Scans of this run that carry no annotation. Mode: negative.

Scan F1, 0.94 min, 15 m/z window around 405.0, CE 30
m/z, Abundance
146.960, 100
174.955, 86
148.956, 63
214.039, 57
74.023, 55
278.916, 48
242.035, 45
120.961, 40
130.982, 34
355.117, 32

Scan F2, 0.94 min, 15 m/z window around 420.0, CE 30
m/z, Abundance
146.960, 100
242.034, 97
174.955, 80
214.039, 59
371.995, 26
74.023, 17
130.983, 15
118.965, 13
158.082, 9
243.038, 9

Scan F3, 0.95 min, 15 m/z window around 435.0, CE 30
m/z, Abundance
174.955, 100
146.960, 98
304.915, 11
382.859, 11
242.035, 11
214.018, 10
410.853, 10
118.965, 9
264.901, 6
254.939, 6

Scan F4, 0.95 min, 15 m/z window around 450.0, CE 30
m/z, Abundance
146.960, 100
174.955, 99
118.965, 21
304.914, 18
252.879, 14
297.914, 13
326.847, 13
395.682, 13
354.839, 13
337.008, 13

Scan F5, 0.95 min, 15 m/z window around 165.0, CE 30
m/z, Abundance
74.023, 100
158.081, 17
162.838, 12
114.091, 11
160.841, 11
130.982, 5
126.880, 4
164.835, 4
102.987, 4
98.060, 3

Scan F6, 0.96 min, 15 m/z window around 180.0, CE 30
m/z, Abundance
146.960, 100
118.965, 59
134.987, 52
90.997, 36
178.977, 10
136.982, 8
174.955, 6
138.964, 5
92.992, 5
154.946, 4

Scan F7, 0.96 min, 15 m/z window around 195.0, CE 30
m/z, Abundance
148.983, 100
150.914, 67
154.959, 57
102.948, 53
160.841, 52
104.993, 47
146.985, 42
182.954, 42
162.838, 38
61.987, 36

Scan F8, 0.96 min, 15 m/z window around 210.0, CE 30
m/z, Abundance
162.982, 100
118.992, 95
180.965, 34
75.002, 25
206.972, 24
138.963, 18
182.952, 17
157.862, 13
125.872, 12
166.959, 12

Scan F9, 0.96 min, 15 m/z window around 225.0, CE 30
m/z, Abundance
182.954, 100
138.964, 61
154.959, 27
210.949, 20
184.949, 19
166.959, 12
180.955, 10
158.081, 9
156.954, 9
74.023, 8

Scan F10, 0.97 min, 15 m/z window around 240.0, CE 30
m/z, Abundance
150.914, 100
168.077, 97
146.985, 71
180.956, 62
58.028, 42
239.115, 41
168.925, 32
182.952, 30
145.988, 29
198.966, 27

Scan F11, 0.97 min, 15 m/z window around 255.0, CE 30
m/z, Abundance
210.949, 100
182.954, 94
228.959, 74
138.964, 73
214.017, 72
166.959, 68
214.926, 56
196.955, 53
255.232, 39
146.960, 37

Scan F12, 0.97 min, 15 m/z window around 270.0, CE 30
m/z, Abundance
180.955, 100
226.057, 77
74.023, 58
198.061, 56
246.055, 39
226.961, 34
202.065, 26
158.082, 23
182.971, 23
146.960, 23

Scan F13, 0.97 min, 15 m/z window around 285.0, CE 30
m/z, Abundance
242.034, 100
74.023, 62
214.039, 47
146.960, 23
158.081, 23
174.955, 17
130.982, 12
214.926, 11
243.038, 10
246.056, 8

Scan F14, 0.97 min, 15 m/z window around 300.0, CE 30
m/z, Abundance
146.960, 100
174.955, 65
214.926, 49
118.965, 15
260.932, 11
278.942, 9
232.936, 4
214.017, 4
136.931, 4
216.942, 3

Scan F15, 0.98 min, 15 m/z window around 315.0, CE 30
m/z, Abundance
146.960, 100
174.955, 64
102.948, 23
228.942, 13
215.926, 12
118.965, 12
216.924, 12
150.953, 9
214.926, 9
154.959, 9

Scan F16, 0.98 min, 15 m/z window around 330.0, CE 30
m/z, Abundance
146.960, 100
252.879, 68
174.955, 59
274.895, 32
236.884, 31
150.914, 30
170.936, 22
74.023, 22
118.965, 21
117.426, 20

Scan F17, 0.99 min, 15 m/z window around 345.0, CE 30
m/z, Abundance
278.028, 100
74.023, 42
180.965, 39
182.954, 36
138.964, 33
288.895, 28
218.061, 26
310.925, 25
214.927, 25
158.081, 25

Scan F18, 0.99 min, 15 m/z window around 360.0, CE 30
m/z, Abundance
264.902, 100
274.893, 92
242.035, 80
326.903, 77
236.904, 74
158.081, 63
74.023, 60
214.039, 59
146.960, 58
218.061, 54

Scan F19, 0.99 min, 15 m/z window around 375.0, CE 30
m/z, Abundance
146.960, 100
174.955, 86
173.971, 44
242.034, 41
361.978, 38
74.023, 34
214.041, 33
341.131, 31
212.936, 31
158.081, 29

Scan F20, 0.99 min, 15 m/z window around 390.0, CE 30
m/z, Abundance
242.035, 100
74.023, 74
214.040, 62
214.017, 61
146.960, 45
148.956, 38
232.007, 35
226.056, 35
174.955, 33
214.925, 31

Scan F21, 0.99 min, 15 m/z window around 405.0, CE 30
m/z, Abundance
74.023, 100
214.039, 75
242.034, 66
146.960, 59
355.118, 57
174.955, 52
226.057, 44
148.956, 43
401.121, 39
198.062, 39

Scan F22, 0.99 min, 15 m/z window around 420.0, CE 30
m/z, Abundance
242.034, 100
214.039, 52
174.955, 48
146.960, 48
371.993, 27
74.023, 20
214.926, 13
288.042, 13
158.081, 10
118.965, 9

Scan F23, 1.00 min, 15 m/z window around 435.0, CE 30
m/z, Abundance
146.960, 100
174.955, 97
242.034, 17
304.915, 16
118.965, 14
214.017, 11
338.866, 11
74.023, 10
401.318, 10
309.762, 9

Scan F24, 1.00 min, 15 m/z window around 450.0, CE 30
m/z, Abundance
146.960, 100
174.955, 99
326.845, 33
304.916, 25
342.073, 24
118.965, 24
76.792, 24
175.781, 23
62.556, 23
109.568, 23

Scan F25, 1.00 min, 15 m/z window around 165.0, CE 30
m/z, Abundance
74.023, 100
158.081, 16
114.091, 11
162.838, 10
160.841, 9
98.060, 4
164.835, 3
130.982, 3
75.027, 3
126.880, 3

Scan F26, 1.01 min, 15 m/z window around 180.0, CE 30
m/z, Abundance
146.960, 100
118.965, 59
134.987, 42
90.997, 24
178.976, 7
154.946, 6
174.955, 5
136.982, 5
138.964, 4
150.953, 4

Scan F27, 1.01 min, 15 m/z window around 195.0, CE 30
m/z, Abundance
160.841, 100
162.838, 96
148.983, 87
150.914, 75
154.959, 70
182.954, 53
102.947, 52
146.985, 39
61.987, 36
104.993, 33

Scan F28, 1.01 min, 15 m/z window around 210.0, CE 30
m/z, Abundance
162.982, 100
118.992, 88
180.965, 79
138.964, 34
206.972, 27
157.862, 26
182.954, 26
144.008, 21
75.002, 21
125.872, 20

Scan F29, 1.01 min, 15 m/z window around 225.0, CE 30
m/z, Abundance
182.954, 100
138.964, 59
154.959, 26
210.949, 22
184.949, 21
158.081, 14
74.023, 13
166.959, 12
140.959, 11
156.954, 9

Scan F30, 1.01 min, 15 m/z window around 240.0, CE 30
m/z, Abundance
150.914, 100
168.077, 86
180.955, 56
146.984, 45
239.114, 37
214.039, 35
168.925, 29
58.028, 27
212.915, 26
200.962, 22

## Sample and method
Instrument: Thermo Q Exactive Orbitrap
Study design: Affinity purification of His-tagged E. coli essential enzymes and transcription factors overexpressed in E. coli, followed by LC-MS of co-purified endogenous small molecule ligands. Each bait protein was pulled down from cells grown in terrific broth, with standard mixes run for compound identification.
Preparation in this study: His6-tagged bait purified on Ni-NTA magnetic beads, size-exclusion cleanup, ligands released in 80% methanol; C18 reversed-phase LC, Q Exactive Orbitrap, positive and negative full MS 50-1000 m/z at 70,000 resolution.
Sample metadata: method: negative ion mode, C18 reversed phase; material: small molecule standard mixes; run type: standard; sample source: standards (STD)
Data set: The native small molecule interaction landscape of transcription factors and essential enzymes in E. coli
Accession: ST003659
